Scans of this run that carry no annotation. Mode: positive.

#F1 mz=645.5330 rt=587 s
262.2370 (2198)
264.2545 (7167)
280.2499 (4138)
500.4795 (3413)
502.4949 (9262)
503.4973 (3879)
518.4896 (3437)
520.5075 (9999)
521.5085 (3884)
643.4856 (2910)

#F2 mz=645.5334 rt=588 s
264.2542 (8798)
280.2492 (3642)
500.4797 (2956)
502.4945 (9491)
503.4999 (4006)
518.4897 (3232)
520.5065 (9999)
521.5092 (3796)
642.4608 (2075)
643.4784 (3076)

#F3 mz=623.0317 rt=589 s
339.1825 (1734)
393.9618 (1852)
413.9703 (1143)
415.9633 (1017)
455.9806 (1372)
475.9878 (1568)
477.9858 (2811)
540.0036 (8597)
558.0159 (3440)
623.0317 (9999)

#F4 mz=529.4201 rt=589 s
123.0127 (155)
265.0876 (321)
283.1072 (163)
447.3382 (323)
467.3582 (171)
499.3700 (195)
513.3901 (882)
514.3837 (189)
527.4047 (1700)
529.4197 (9999)

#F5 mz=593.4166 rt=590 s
307.2101 (196)
313.2619 (262)
337.1667 (2385)
338.1727 (698)
339.1861 (760)
341.1982 (996)
590.4548 (237)
591.4018 (431)
591.4518 (326)
593.4171 (9999)

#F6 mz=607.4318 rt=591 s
309.2061 (527)
337.1679 (1457)
338.1734 (932)
339.1836 (813)
340.1895 (233)
355.2141 (221)
589.4160 (253)
604.4568 (260)
605.4572 (679)
607.4330 (9999)

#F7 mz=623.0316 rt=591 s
331.9421 (816)
393.9645 (1348)
413.9709 (776)
415.9651 (1145)
455.9797 (1203)
475.9905 (1895)
477.9857 (2433)
540.0035 (7065)
558.0133 (2004)
623.0312 (9999)

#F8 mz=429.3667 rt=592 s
137.0696 (542)
149.0705 (1074)
163.0886 (1412)
165.0676 (9999)
166.0711 (1097)
177.0687 (1583)
191.0863 (1599)
205.1035 (1772)
219.1183 (742)
429.3678 (1319)

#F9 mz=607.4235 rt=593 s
309.2066 (4777)
310.2094 (1050)
321.1714 (842)
337.1664 (9999)
338.1723 (2859)
339.1791 (1507)
355.1825 (365)
604.4618 (762)
605.4549 (1977)
607.4297 (4279)

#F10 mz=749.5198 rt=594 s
184.0517 (1101)
196.0728 (214)
493.2750 (510)
494.2740 (196)
497.3047 (1267)
498.3080 (361)
746.5923 (572)
747.5340 (194)
747.5916 (450)
749.5208 (9999)

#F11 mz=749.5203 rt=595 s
184.0518 (1438)
196.0738 (224)
313.2615 (235)
490.3447 (159)
493.2722 (550)
497.3053 (1609)
498.3064 (482)
746.5908 (585)
747.5982 (392)
749.5202 (9999)

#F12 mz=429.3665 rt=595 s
149.0711 (1100)
163.0873 (2035)
165.0676 (9999)
166.0704 (910)
177.0685 (1904)
191.0852 (1565)
205.1029 (1088)
219.1200 (1339)
233.1393 (720)
429.3684 (1385)

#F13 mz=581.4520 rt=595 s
159.0928 (268)
307.1919 (460)
323.1873 (619)
325.2029 (9999)
326.2063 (1977)
327.2147 (547)
578.4303 (470)
578.5839 (360)
579.4374 (2173)
581.4518 (6215)

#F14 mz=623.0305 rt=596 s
331.9422 (826)
393.9629 (1819)
413.9698 (925)
455.9831 (2109)
475.9894 (1891)
477.9857 (3161)
540.0036 (8940)
541.0039 (842)
558.0152 (2370)
623.0309 (9999)

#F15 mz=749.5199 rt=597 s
184.0520 (256)
239.2205 (72)
313.2627 (223)
493.2740 (680)
494.2753 (166)
497.3057 (1573)
498.3085 (444)
499.3102 (94)
746.5947 (81)
749.5203 (9999)

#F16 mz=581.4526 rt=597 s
161.1083 (250)
307.1912 (533)
323.1892 (557)
325.2030 (9999)
326.2065 (2325)
327.2178 (812)
578.4312 (662)
578.5768 (319)
579.4356 (2112)
581.4527 (7162)

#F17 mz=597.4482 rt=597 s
339.1823 (1387)
340.1859 (331)
341.1984 (1396)
342.2015 (373)
343.2143 (371)
483.3729 (321)
535.4464 (276)
594.4663 (158)
595.4318 (4052)
597.4474 (9999)

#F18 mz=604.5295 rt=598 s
133.0730 (1987)
147.0909 (1968)
159.0932 (2292)
161.1089 (1791)
211.1263 (1733)
327.2191 (2507)
338.1774 (1708)
339.1816 (3903)
601.4764 (9999)
602.4801 (5414)

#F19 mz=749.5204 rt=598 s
184.0517 (202)
239.2194 (71)
309.2308 (69)
313.2617 (219)
493.2738 (757)
494.2769 (229)
497.3048 (1642)
498.3090 (500)
499.3139 (103)
749.5204 (9999)

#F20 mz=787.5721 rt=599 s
184.0522 (637)
217.1770 (320)
309.2305 (2619)
310.2340 (551)
313.2623 (9999)
314.2660 (2143)
315.2682 (334)
547.4708 (1432)
548.4758 (431)
785.6041 (383)

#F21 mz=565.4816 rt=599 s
95.0545 (1255)
109.0698 (705)
282.2660 (940)
309.2307 (1642)
310.2993 (887)
311.1850 (780)
313.2628 (9999)
314.2658 (3061)
563.3904 (768)
563.4558 (858)

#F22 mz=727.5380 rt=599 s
147.0909 (1117)
309.2308 (1551)
313.2622 (9999)
314.2614 (2190)
325.2640 (1308)
349.1903 (1555)
383.3578 (1726)
685.4330 (1301)
724.5394 (1186)
725.5486 (2037)

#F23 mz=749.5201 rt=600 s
184.0521 (2500)
493.2748 (680)
497.3077 (1597)
498.3083 (499)
581.4506 (371)
746.5533 (346)
746.5907 (373)
747.5242 (406)
747.5677 (366)
749.5196 (9999)

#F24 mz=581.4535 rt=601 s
323.1866 (748)
324.1888 (194)
325.2030 (1687)
326.2058 (448)
327.2189 (391)
578.4242 (271)
578.5891 (350)
579.4369 (2101)
579.5853 (244)
581.4532 (9999)

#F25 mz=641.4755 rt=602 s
264.2538 (1304)
355.1787 (1546)
381.1956 (933)
382.1978 (1300)
502.4946 (1460)
520.5052 (1662)
581.4493 (938)
638.4481 (1518)
639.4571 (2220)
641.4757 (9999)

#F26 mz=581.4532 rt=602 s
235.1877 (254)
323.1860 (1659)
325.1586 (214)
325.2031 (2734)
326.2045 (464)
327.1767 (223)
327.2171 (446)
578.5864 (304)
579.4387 (3337)
581.4531 (9999)

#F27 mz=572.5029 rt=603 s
81.0326 (2519)
145.0756 (2454)
159.0927 (3966)
215.0851 (4224)
257.2111 (4453)
274.2380 (5337)
280.2494 (9999)
569.4166 (3582)
569.4423 (3356)
570.4424 (2933)

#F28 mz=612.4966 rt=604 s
309.2072 (487)
327.2152 (654)
338.1740 (832)
339.1776 (407)
357.1936 (541)
359.2129 (517)
609.4262 (2541)
609.6736 (487)
610.4284 (1222)
612.4979 (9999)

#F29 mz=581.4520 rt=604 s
145.0756 (371)
323.1880 (1207)
325.2037 (3498)
326.2068 (815)
327.2191 (1105)
578.4202 (574)
578.5862 (718)
579.4373 (4492)
579.5897 (396)
581.4520 (9999)

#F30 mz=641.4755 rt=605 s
264.2539 (1725)
385.2286 (1869)
386.2330 (484)
500.4810 (492)
502.4941 (2342)
518.4905 (551)
520.5063 (1966)
581.4502 (482)
639.4586 (1388)
641.4747 (9999)

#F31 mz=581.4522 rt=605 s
147.0911 (385)
282.2646 (325)
323.1864 (1187)
325.2023 (5312)
326.2048 (900)
327.2191 (1169)
578.4467 (553)
578.5832 (539)
579.4376 (4626)
581.4526 (9999)

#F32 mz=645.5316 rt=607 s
264.2542 (5815)
280.2487 (3291)
500.4819 (1577)
502.4949 (8700)
503.4965 (3481)
518.4891 (1907)
520.5068 (9999)
521.5086 (3720)
642.4774 (4487)
643.4813 (5463)

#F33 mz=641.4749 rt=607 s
264.2552 (2851)
280.2498 (1317)
355.1775 (1160)
357.2293 (1250)
385.2271 (3667)
502.4956 (3454)
520.5046 (2307)
581.4559 (1509)
639.4586 (2372)
641.4744 (9999)

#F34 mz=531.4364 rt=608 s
389.2941 (263)
407.3090 (145)
528.4402 (115)
529.3074 (96)
529.4192 (3564)
531.4360 (9999)

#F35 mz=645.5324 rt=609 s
264.2538 (6230)
280.2507 (1886)
325.2053 (2302)
502.4950 (9999)
503.4961 (3376)
520.5065 (8027)
521.5114 (2988)
611.4316 (1632)
642.4763 (2688)
643.4899 (7040)

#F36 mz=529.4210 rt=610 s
123.0129 (84)
135.0479 (75)
147.0914 (77)
197.0641 (75)
389.2946 (72)
391.3105 (183)
407.3061 (100)
511.4024 (148)
527.4056 (689)
529.4205 (9999)

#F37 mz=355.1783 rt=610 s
111.0142 (680)
193.0667 (717)
218.0915 (483)
223.0741 (849)
235.1148 (498)
295.1373 (805)
297.1324 (600)
299.1505 (717)
353.1459 (1017)
355.1777 (9999)

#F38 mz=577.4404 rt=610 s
159.0924 (548)
295.1777 (512)
307.1896 (1404)
323.1885 (1581)
325.2024 (9999)
326.2029 (737)
574.4465 (607)
575.4095 (4084)
575.4573 (2362)
577.4381 (4685)

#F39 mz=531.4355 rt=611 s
403.3072 (153)
511.4054 (158)
528.4197 (142)
529.4211 (6474)
531.4350 (9999)

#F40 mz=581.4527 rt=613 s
307.1899 (475)
323.1864 (817)
325.2022 (6161)
326.2071 (1802)
327.2163 (653)
443.3419 (236)
578.4294 (398)
578.5916 (255)
579.4371 (9999)
581.4511 (9281)

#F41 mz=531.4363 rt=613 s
123.0530 (148)
250.2366 (193)
256.2492 (152)
262.2383 (2368)
280.2487 (662)
403.3109 (171)
407.3029 (169)
529.3508 (248)
529.4213 (4438)
531.4352 (9999)

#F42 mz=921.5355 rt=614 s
625.2219 (9999)
626.2255 (3769)
627.2221 (3808)
628.2249 (1093)
642.2269 (1444)
643.2312 (6313)
644.2327 (2661)
645.2329 (1975)
903.5314 (1344)
921.5347 (2030)

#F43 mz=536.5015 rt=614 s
94.0321 (236)
250.2361 (782)
256.2479 (287)
262.2380 (9999)
263.2414 (1825)
264.2459 (203)
280.2495 (1848)
281.2529 (367)
518.4925 (287)
533.4498 (202)

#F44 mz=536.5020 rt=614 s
94.0327 (317)
250.2375 (774)
256.2484 (357)
262.2382 (9999)
263.2411 (2097)
264.2448 (215)
280.2498 (1761)
281.2539 (424)
518.4899 (254)

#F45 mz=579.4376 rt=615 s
262.2372 (225)
321.1717 (1233)
322.1740 (223)
323.1863 (1429)
324.1918 (294)
325.2024 (770)
327.2160 (353)
339.1809 (242)
577.4218 (9999)
579.4364 (9716)

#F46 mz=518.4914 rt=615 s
123.0141 (267)
133.0743 (279)
181.0630 (290)
250.2372 (901)
256.2474 (623)
262.2384 (9999)
263.2408 (1974)
280.2492 (2308)
281.2528 (635)
515.3459 (564)

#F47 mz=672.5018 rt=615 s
218.1326 (258)
352.2515 (3022)
353.2571 (605)
416.2526 (9999)
417.2554 (3037)
418.2568 (712)
608.4986 (450)
609.5047 (205)
672.5004 (2668)

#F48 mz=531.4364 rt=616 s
95.0539 (290)
123.0144 (255)
250.2385 (475)
262.2380 (2090)
280.2507 (420)
529.2888 (211)
529.4207 (9999)
531.4351 (8153)

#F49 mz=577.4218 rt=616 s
321.1722 (1208)
322.1750 (293)
323.1877 (259)
325.2015 (60)
339.1817 (290)
340.1871 (80)
575.4208 (81)
575.4597 (117)
577.4211 (9999)

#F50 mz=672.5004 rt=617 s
352.2511 (4243)
353.2544 (830)
416.2529 (9555)
417.2547 (1742)
418.2523 (476)
608.4993 (2680)
609.5068 (1210)
669.5255 (500)
669.5776 (740)
672.5005 (9999)

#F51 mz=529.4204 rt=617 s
123.0136 (445)
135.0900 (601)
137.0662 (536)
147.0914 (514)
193.0655 (756)
225.0587 (540)
273.1717 (493)
417.3268 (488)
527.4041 (1330)
529.4200 (9999)

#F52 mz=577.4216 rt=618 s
196.0736 (89)
321.1717 (1153)
322.1769 (296)
323.1862 (105)
325.2037 (57)
339.1824 (322)
340.1877 (94)
575.4196 (77)
575.4595 (137)
577.4208 (9999)

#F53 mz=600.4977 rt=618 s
133.0740 (3463)
159.0936 (2962)
161.1089 (3022)
253.1785 (5275)
281.1755 (8890)
299.1886 (5073)
343.2154 (6762)
499.3734 (3944)
597.4509 (9999)
598.4601 (6229)

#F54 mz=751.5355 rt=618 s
313.2610 (164)
361.2655 (147)
495.2877 (651)
496.2916 (188)
497.3041 (1439)
498.3072 (330)
499.3139 (109)
748.5457 (103)
749.5498 (211)
751.5360 (9999)

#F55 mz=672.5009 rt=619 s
352.2511 (4101)
353.2552 (837)
416.2533 (9999)
417.2550 (3147)
608.5006 (2597)
609.5035 (1625)
669.4809 (896)
669.5516 (672)
670.4998 (762)
672.5001 (8417)

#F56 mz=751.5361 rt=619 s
239.2216 (157)
313.2633 (239)
361.2647 (245)
495.2896 (834)
496.2920 (227)
497.3043 (1788)
498.3094 (442)
748.5692 (116)
749.5573 (214)
751.5358 (9999)

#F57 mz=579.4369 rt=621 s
321.1702 (459)
323.1871 (994)
324.1908 (330)
325.2031 (929)
326.2038 (205)
339.1851 (198)
576.4319 (232)
576.4623 (321)
577.4223 (3215)
579.4368 (9999)

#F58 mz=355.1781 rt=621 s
93.0362 (712)
121.0731 (568)
179.0462 (628)
181.0607 (1461)
197.0931 (643)
223.0755 (825)
291.1462 (598)
339.1925 (575)
353.1605 (1181)
355.1795 (9999)

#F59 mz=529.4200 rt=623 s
104.9999 (110)
197.0583 (100)
212.1456 (133)
221.0966 (96)
254.0925 (124)
283.2498 (177)
402.3048 (168)
527.2687 (125)
527.4036 (369)
529.4202 (9999)

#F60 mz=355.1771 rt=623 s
97.0327 (632)
137.0355 (493)
181.0615 (865)
223.0733 (1086)
235.0789 (600)
295.1347 (745)
297.1177 (537)
353.1590 (1667)
353.1904 (1023)
355.1772 (9999)

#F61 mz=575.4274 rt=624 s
191.0099 (857)
321.1710 (2104)
323.1872 (1911)
351.1666 (779)
463.2985 (2401)
464.2996 (690)
572.5078 (1423)
573.4432 (2169)
573.4934 (1494)
575.4265 (9999)

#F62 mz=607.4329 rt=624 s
177.0680 (236)
317.1999 (437)
323.1861 (271)
339.1791 (284)
351.1823 (1974)
352.1877 (454)
353.1967 (284)
605.4232 (233)
605.4738 (305)
607.4337 (9999)

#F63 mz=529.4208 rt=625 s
85.0666 (281)
197.0938 (235)
251.1086 (289)
276.2521 (422)
283.2478 (362)
295.1411 (302)
527.2784 (414)
527.3228 (318)
527.4069 (375)
529.4199 (9999)

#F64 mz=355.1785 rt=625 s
123.0131 (609)
230.1224 (839)
235.1140 (645)
265.1274 (688)
266.1254 (609)
279.1306 (681)
295.1426 (710)
353.1497 (961)
353.2198 (796)
355.1776 (9999)

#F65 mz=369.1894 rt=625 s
123.0144 (1539)
181.0608 (2219)
197.0607 (1081)
209.0597 (941)
223.0766 (1389)
237.0930 (2069)
309.1497 (932)
367.1291 (1436)
367.1668 (1576)
369.1923 (9999)

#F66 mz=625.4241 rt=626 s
323.1874 (9999)
324.1900 (1752)
341.1978 (1992)
342.2023 (615)
367.2165 (747)
371.2122 (742)
540.0032 (1226)
622.0279 (7968)
623.0309 (1805)
623.4639 (1200)

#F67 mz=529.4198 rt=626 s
135.0897 (132)
197.0548 (128)
256.2463 (140)
276.2513 (494)
277.2603 (148)
294.2672 (144)
511.4062 (147)
527.3578 (139)
527.4177 (131)
529.4205 (9999)

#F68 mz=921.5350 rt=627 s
583.2106 (814)
625.2209 (3698)
626.2222 (1214)
627.2207 (1268)
642.2242 (1744)
643.2322 (9999)
644.2354 (4338)
645.2309 (3610)
646.2339 (1439)
921.5339 (3833)

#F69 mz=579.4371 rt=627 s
262.2386 (623)
279.2107 (398)
321.1718 (436)
323.1863 (2463)
324.1883 (867)
325.2028 (1323)
326.2073 (521)
576.4156 (843)
577.4225 (4243)
579.4382 (9999)

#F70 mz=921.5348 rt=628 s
583.2081 (1142)
625.2226 (4174)
626.2233 (1693)
627.2196 (1597)
642.2234 (1777)
643.2321 (9999)
644.2339 (4177)
645.2313 (3420)
646.2303 (1133)
921.5368 (2956)

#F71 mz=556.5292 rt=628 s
95.0539 (745)
109.0720 (801)
254.2667 (939)
266.2696 (5200)
272.2443 (1142)
284.2817 (5693)
285.2848 (1278)
520.5048 (1224)
538.5178 (9999)
539.5210 (3332)

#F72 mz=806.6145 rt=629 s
184.0523 (56)
803.6196 (108)
804.5956 (51)
806.6146 (9999)

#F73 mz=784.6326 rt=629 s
259.2270 (1777)
276.2544 (9999)
277.2575 (2507)
294.2661 (1054)
328.3103 (1938)
424.3719 (1254)
586.5551 (3659)
587.5570 (1466)
604.5648 (1705)
766.6236 (1142)

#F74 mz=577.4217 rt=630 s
81.0345 (182)
137.1045 (158)
163.0522 (303)
321.1711 (793)
323.1844 (293)
325.2014 (178)
339.1828 (615)
575.4083 (478)
575.4617 (161)
577.4208 (9999)

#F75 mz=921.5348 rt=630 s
583.2113 (909)
625.2192 (4533)
626.2264 (1645)
627.2189 (1516)
642.2272 (1527)
643.2300 (9999)
644.2349 (4099)
645.2294 (4443)
646.2313 (1147)
921.5331 (3259)

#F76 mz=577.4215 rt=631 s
163.0526 (452)
173.0737 (182)
321.1712 (657)
322.1739 (194)
323.1872 (992)
325.2030 (333)
339.1822 (900)
340.1845 (225)
575.4141 (220)
577.4208 (9999)

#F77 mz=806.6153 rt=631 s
184.0513 (57)
738.5731 (100)
739.5780 (58)
803.5935 (138)
806.6145 (9999)

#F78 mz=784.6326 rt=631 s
259.2279 (1885)
276.2548 (9999)
277.2581 (2595)
328.3105 (2392)
424.3724 (1383)
586.5539 (2981)
587.5546 (1104)
604.5678 (2253)
605.5696 (1188)
766.6236 (1339)

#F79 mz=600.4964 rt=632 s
123.0141 (2344)
179.1223 (3063)
209.0591 (3716)
255.1956 (3023)
343.2141 (9456)
429.3268 (3023)
539.4443 (3475)
597.4539 (9999)
598.4470 (4500)
598.4875 (2782)

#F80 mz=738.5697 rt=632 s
315.1851 (507)
358.2975 (2571)
421.3211 (567)
482.3235 (5180)
483.3257 (926)
614.5469 (3337)
615.5506 (1197)
735.5013 (606)
735.5546 (787)
738.5685 (9999)

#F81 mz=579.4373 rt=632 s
321.1716 (342)
323.1869 (9999)
324.1906 (2043)
325.2018 (1566)
326.2064 (280)
339.1817 (287)
341.1971 (400)
577.4219 (2856)
579.4365 (4687)

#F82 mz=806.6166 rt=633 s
165.0670 (282)
210.1680 (200)
383.3566 (139)
421.2496 (149)
738.5763 (348)
739.5716 (248)
803.6105 (327)
804.6154 (390)
804.6738 (283)
806.6153 (9999)

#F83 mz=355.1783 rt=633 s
123.0146 (561)
140.0784 (503)
181.0647 (645)
237.0922 (452)
295.1400 (677)
353.1714 (716)
355.1774 (9999)

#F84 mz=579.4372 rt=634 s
133.0741 (353)
321.1675 (360)
323.1871 (9999)
324.1892 (1775)
325.2019 (2483)
326.2089 (398)
576.4365 (362)
576.4558 (421)
577.4227 (2854)
579.4382 (7592)

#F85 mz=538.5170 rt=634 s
252.2528 (1030)
253.2560 (227)
264.2538 (9999)
265.2574 (2086)
282.2655 (1813)
283.2709 (408)
520.5042 (229)
536.6103 (343)

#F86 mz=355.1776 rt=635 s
123.0117 (612)
181.0595 (619)
188.9851 (468)
209.0619 (685)
223.0723 (1051)
295.1402 (925)
353.1582 (504)
355.1780 (9999)

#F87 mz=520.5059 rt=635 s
235.1140 (213)
252.2522 (1216)
253.2558 (225)
264.2541 (9999)
265.2570 (2732)
282.2648 (1683)
283.2720 (231)
502.4878 (262)
517.3701 (485)
518.4522 (273)

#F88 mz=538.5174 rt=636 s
252.2525 (1093)
256.2475 (257)
264.2540 (9999)
265.2581 (1942)
266.2604 (207)
282.2657 (1628)
283.2672 (370)
520.5066 (212)
536.6094 (302)

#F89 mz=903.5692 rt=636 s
537.2480 (1876)
538.2535 (3794)
565.2449 (2805)
607.2557 (1609)
624.2603 (1208)
625.2666 (9999)
626.2704 (3842)
885.5593 (3440)
886.5618 (1830)
903.5677 (9564)

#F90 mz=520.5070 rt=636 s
137.0307 (357)
235.1137 (370)
252.2530 (1416)
264.2550 (9999)
265.2572 (1468)
282.2678 (1308)
293.1194 (485)
319.1404 (430)
517.3643 (572)
517.4144 (396)

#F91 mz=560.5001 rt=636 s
133.0738 (672)
191.0508 (617)
303.1831 (1248)
303.2155 (622)
431.3416 (1142)
433.3567 (773)
557.3987 (632)
557.4534 (5898)
558.4512 (3311)
560.5014 (9999)

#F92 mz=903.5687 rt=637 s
537.2482 (1979)
538.2557 (4858)
565.2416 (3310)
566.2449 (1683)
607.2510 (2220)
625.2652 (9818)
626.2690 (3847)
885.5572 (2627)
886.5601 (1659)
903.5688 (9999)

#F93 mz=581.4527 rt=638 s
323.1846 (1684)
324.1881 (621)
325.2011 (4223)
326.2043 (660)
327.2193 (642)
578.4232 (870)
579.3497 (721)
579.4365 (6083)
579.5884 (535)
581.4521 (9999)

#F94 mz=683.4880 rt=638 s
360.2797 (2112)
383.2482 (2284)
399.2439 (9999)
400.2454 (2224)
424.2794 (4150)
616.5253 (4316)
617.5300 (1545)
680.5249 (8251)
681.5337 (5449)
683.4894 (9828)

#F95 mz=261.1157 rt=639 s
133.0385 (600)
133.9449 (690)
161.0768 (510)
261.1160 (9999)

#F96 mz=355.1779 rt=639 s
123.0143 (651)
181.0589 (928)
209.0588 (657)
221.0933 (644)
223.0769 (1366)
235.1158 (792)
295.1383 (928)
353.1476 (702)
353.1767 (1327)
355.1777 (9999)

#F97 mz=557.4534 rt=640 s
123.0130 (622)
135.0506 (408)
181.0612 (482)
209.0640 (536)
252.2198 (922)
253.2204 (947)
299.1810 (402)
301.2018 (967)
555.4358 (1983)
557.4520 (9999)

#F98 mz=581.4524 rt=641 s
323.1858 (4231)
325.2033 (1495)
327.2173 (1020)
515.4383 (826)
537.4606 (1673)
538.4688 (1020)
578.5824 (1011)
579.3291 (992)
579.4374 (3576)
581.4532 (9999)

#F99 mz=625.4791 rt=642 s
540.0030 (743)
558.0206 (350)
559.4657 (390)
565.4595 (1241)
566.4606 (421)
622.0292 (6586)
623.0331 (1894)
623.4620 (647)
623.5129 (447)
625.4781 (9999)

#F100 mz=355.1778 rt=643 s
179.0800 (597)
181.0602 (792)
201.1443 (471)
265.1259 (622)
273.1413 (471)
281.0888 (635)
299.9993 (521)
353.1516 (503)
353.1813 (779)
355.1792 (9999)

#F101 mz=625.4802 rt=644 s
527.4048 (484)
540.0032 (852)
558.0168 (448)
559.4655 (488)
565.4578 (1449)
566.4560 (685)
622.0290 (6376)
623.0293 (1618)
623.4625 (652)
625.4795 (9999)

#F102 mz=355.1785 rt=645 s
181.0589 (457)
187.0174 (457)
223.0734 (569)
279.1407 (425)
283.1105 (432)
353.1469 (751)
353.1904 (651)
355.1793 (9999)

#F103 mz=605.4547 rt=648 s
321.1706 (1133)
322.1787 (271)
323.1857 (130)
339.1856 (125)
602.4601 (132)
602.4896 (143)
602.5548 (306)
603.4078 (275)
603.4883 (431)
605.4518 (9999)

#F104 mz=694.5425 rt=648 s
84.9952 (945)
104.0771 (712)
374.2953 (1836)
438.2942 (3620)
439.3008 (1671)
630.5443 (2413)
631.5436 (1181)
691.5270 (1457)
692.5340 (1488)
694.5436 (9999)

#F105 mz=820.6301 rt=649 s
146.9540 (67)
349.1544 (107)
635.5331 (65)
753.5594 (100)
759.5360 (153)
760.5300 (104)
817.6182 (326)
818.6088 (286)
818.7413 (57)
820.6306 (9999)

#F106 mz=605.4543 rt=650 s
224.1065 (1442)
321.1709 (724)
323.1871 (908)
331.1459 (896)
331.2538 (695)
602.5167 (1172)
602.5609 (1206)
603.4096 (1057)
603.4944 (4152)
605.4542 (9999)

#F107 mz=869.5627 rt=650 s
104.0748 (992)
132.0747 (385)
533.2535 (619)
591.2579 (4995)
592.2670 (2318)
593.2724 (2524)
594.2802 (790)
866.6402 (336)
867.7375 (392)
869.5632 (9999)

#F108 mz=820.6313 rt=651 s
85.0656 (198)
333.1599 (170)
513.4218 (176)
759.5340 (313)
760.5275 (207)
764.5198 (195)
817.5856 (390)
817.6343 (344)
818.6107 (602)
820.6327 (9999)

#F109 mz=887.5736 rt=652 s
531.2377 (1213)
559.2314 (1025)
591.2593 (9999)
592.2618 (4152)
593.2678 (1271)
608.2652 (1012)
609.2689 (4545)
610.2756 (1570)
869.5638 (1174)
887.5718 (2627)

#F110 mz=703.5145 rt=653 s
409.3761 (157)
479.2581 (379)
480.2620 (163)
591.3898 (1211)
592.3860 (675)
700.5504 (366)
701.3481 (171)
701.5328 (500)
701.5732 (457)
703.5136 (9999)

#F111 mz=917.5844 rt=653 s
551.2635 (9999)
552.2696 (6108)
553.2737 (1526)
591.2652 (1067)
639.2780 (4443)
640.2836 (2059)
641.2701 (1343)
830.5724 (1165)
913.6605 (1056)
917.5891 (5859)

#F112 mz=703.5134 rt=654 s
203.1570 (316)
323.1349 (325)
409.3794 (362)
479.2538 (496)
591.3873 (1043)
592.3896 (689)
700.5428 (328)
701.4327 (280)
701.5551 (654)
703.5151 (9999)

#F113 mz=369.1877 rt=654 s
123.0134 (7335)
179.0442 (8974)
179.0840 (5233)
181.0585 (6962)
183.0358 (5700)
193.0991 (4811)
209.0577 (4438)
237.0934 (9999)
367.1696 (6356)
367.1944 (8974)

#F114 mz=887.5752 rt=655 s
531.2383 (1141)
549.2458 (1005)
559.2332 (1140)
591.2586 (9999)
592.2623 (4301)
608.2598 (1593)
609.2702 (4794)
610.2721 (1710)
869.5641 (1252)
887.5716 (2585)

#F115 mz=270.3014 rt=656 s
69.0321 (336)
102.0966 (443)
142.0585 (288)
184.1871 (423)
186.2000 (2431)
187.2043 (260)
226.2345 (1521)
227.2361 (240)
230.1353 (234)
270.3005 (9999)

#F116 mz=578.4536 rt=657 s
196.0742 (9999)
197.0777 (871)
575.3591 (222)
575.4161 (272)
578.4509 (5927)

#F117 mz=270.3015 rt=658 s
102.0939 (362)
107.0599 (229)
184.1801 (385)
186.2002 (4267)
187.2034 (641)
207.9995 (256)
226.2363 (1764)
268.2409 (495)
270.3019 (9999)

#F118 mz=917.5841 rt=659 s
552.2689 (1385)
565.2457 (1113)
579.2598 (4170)
580.2661 (2245)
607.2533 (3022)
639.2819 (7104)
640.2848 (3166)
885.5587 (4812)
886.5613 (2978)
917.5844 (9999)

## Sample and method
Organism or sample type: Sarcophyton glaucum
Mass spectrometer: maXis
This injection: material: soft coral tissue, dried; method: C18 reverse phase, ESI positive, maXis; genotype: clade D; extract: dichloromethane-methanol (1:1); latitude and longitude as deposited: 7.54 N, 134.47 E
Data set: Sarcophyton coral samples from Palau
MassIVE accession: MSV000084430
